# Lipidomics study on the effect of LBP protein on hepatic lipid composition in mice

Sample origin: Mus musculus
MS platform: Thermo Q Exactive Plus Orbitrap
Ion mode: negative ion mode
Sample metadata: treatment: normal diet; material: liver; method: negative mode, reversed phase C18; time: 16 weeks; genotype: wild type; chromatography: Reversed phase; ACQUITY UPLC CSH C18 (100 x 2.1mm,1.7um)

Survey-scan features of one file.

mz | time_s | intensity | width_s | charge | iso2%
463.893 | 878 | 3.8e4 | 15 | - | -
656.811 | 879 | 8.4e4 | 78 | - | -
704.810 | 879 | 5.6e4 | 110 | - | -
443.828 | 879 | 3.7e4 | 64 | - | -
469.910 | 881 | 8.7e4 | 166 | - | -
459.881 | 882 | 4.9e4 | 36 | - | -
574.846 | 882 | 4.7e4 | 45 | - | -
528.848 | 882 | 4.3e4 | 12 | - | -
207.868 | 882 | 3.8e4 | 22 | - | -
764.538 | 883 | 1.0e5 | 5 | - | -
716.837 | 883 | 5.0e4 | 27 | - | -
248.885 | 883 | 4.4e4 | 179 | - | -
413.886 | 883 | 4.3e4 | 48 | - | -
712.834 | 883 | 4.2e4 | 31 | - | -
341.194 | 883 | 4.0e4 | 19 | - | -
864.589 | 886 | 5.8e4 | 6 | - | -
506.858 | 886 | 5.2e4 | 134 | - | -
365.884 | 886 | 4.3e4 | 15 | - | -
630.808 | 886 | 4.1e4 | 51 | - | -
299.221 | 886 | 3.9e4 | 34 | - | -
534.826 | 888 | 7.1e4 | 18 | - | -
215.067 | 888 | 4.7e4 | 26 | - | -
293.210 | 888 | 3.8e4 | 57 | - | -
566.900 | 889 | 6.7e4 | 167 | - | -
391.894 | 889 | 4.4e4 | 44 | - | -
590.819 | 889 | 4.1e4 | 89 | - | -
536.820 | 889 | 4.1e4 | 12 | - | -
666.837 | 890 | 1.4e5 | 105 | - | -
724.868 | 890 | 1.3e5 | 105 | - | -
604.868 | 890 | 1.2e5 | 167 | - | -
301.542 | 890 | 1.0e5 | 5 | - | -
708.612 | 890 | 9.0e4 | 5 | - | -
639.853 | 890 | 6.5e4 | 16 | - | -
228.901 | 890 | 4.7e4 | 87 | - | -
426.846 | 890 | 4.2e4 | 87 | - | -
448.848 | 890 | 4.1e4 | 30 | - | -
302.897 | 890 | 3.9e4 | 11 | - | -
762.618 | 892 | 1.4e5 | 5 | - | -
570.834 | 892 | 6.1e4 | 60 | - | -
429.857 | 892 | 4.1e4 | 32 | - | -
